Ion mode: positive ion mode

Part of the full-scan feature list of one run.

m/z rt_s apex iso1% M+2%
110.523 456 4.1e0 - -
111.986 457 1.8e1 - -
385.172 457 1.6e1 - -
154.998 458 2.3e1 - -
102.094 458 1.7e1 - -
177.130 458 8.1e0 - -
149.139 458 2.7e1 - -
130.010 458 6.1e0 - -
202.013 458 5.1e0 - -
119.089 459 2.9e1 - -
121.106 459 1.7e1 - -
366.152 459 1.6e1 - -
135.121 459 2.8e1 - -
133.106 459 2.7e1 - -
105.070 459 2.0e1 - -
866.401 459 5.1e0 - -
600.321 460 2.2e1 - -
149.134 460 1.8e1 - -
115.073 460 5.6e0 - -
186.959 461 2.6e1 - -
268.080 461 2.1e1 - -
156.975 461 7.1e0 - -
169.983 462 1.1e1 - -
137.991 462 7.1e0 - -
110.019 462 1.8e1 - -
101.509 462 5.1e0 - -
236.948 463 5.1e0 - -
182.991 464 2.4e1 - -
201.016 464 1.9e1 - -
280.109 464 1.3e1 - -
307.079 464 6.1e0 - -
140.998 465 1.0e1 - -
128.957 465 4.0e1 - -
119.090 465 2.3e1 - -
115.972 465 1.5e1 - -
112.963 466 9.7e0 - -
111.520 466 1.1e1 - -
105.071 466 8.1e0 - -
158.008 467 1.3e1 - -
258.889 467 8.1e0 - -
115.967 468 1.3e1 - -
165.997 468 4.1e0 - -
145.950 469 1.0e1 - -
169.988 469 9.1e0 - -
144.982 469 5.1e0 - -
201.012 470 2.7e1 - -
169.981 470 1.4e1 - -
112.020 470 3.3e1 - -
107.076 470 5.1e0 - -
115.969 471 1.5e1 - -
219.184 471 5.1e0 - -
682.272 472 1.4e1 - -
679.248 472 7.8e0 - -
155.003 472 2.9e1 - -
301.259 473 4.7e1 - -
602.358 473 2.8e1 - -
139.995 473 1.8e1 - -
639.236 474 3.4e1 - -
547.294 474 1.3e1 - -
303.885 474 8.1e0 - -
531.304 474 3.0e1 - -
565.296 474 1.0e1 - -
182.985 475 2.6e1 - -
283.246 475 1.9e1 - -
117.965 475 1.1e1 - -
102.092 476 2.4e1 - -
513.280 477 1.5e1 - -
171.157 477 6.1e0 - -
183.994 477 5.1e0 - -
257.234 477 1.7e1 - -
303.890 477 8.1e0 - -
391.296 478 5.1e0 - -
158.006 478 1.0e1 - -
112.521 478 9.7e0 - -
182.987 479 2.7e1 - -
102.096 479 1.9e1 - -
100.014 480 7.1e0 - -
142.967 480 1.4e1 - -
565.303 480 7.1e0 - -
487.269 480 5.1e0 - -
112.019 481 3.9e1 - -
640.236 481 1.1e1 - -
139.989 481 2.3e1 - -
143.967 481 1.2e1 - -
111.520 482 9.3e0 - -
101.510 482 4.1e0 - -
185.988 483 1.3e1 - -
638.237 483 2.4e1 - -
158.002 484 1.7e1 - -
513.273 484 6.1e0 - -
101.079 484 4.2e0 - -
114.975 485 9.5e0 - -
391.279 485 4.1e0 - -
143.961 486 1.1e1 - -
184.986 486 7.1e0 - -
117.966 486 6.3e0 - -
111.526 487 1.0e1 - -
140.955 488 5.1e0 - -
111.984 488 2.1e1 - -
110.021 489 2.3e1 - -
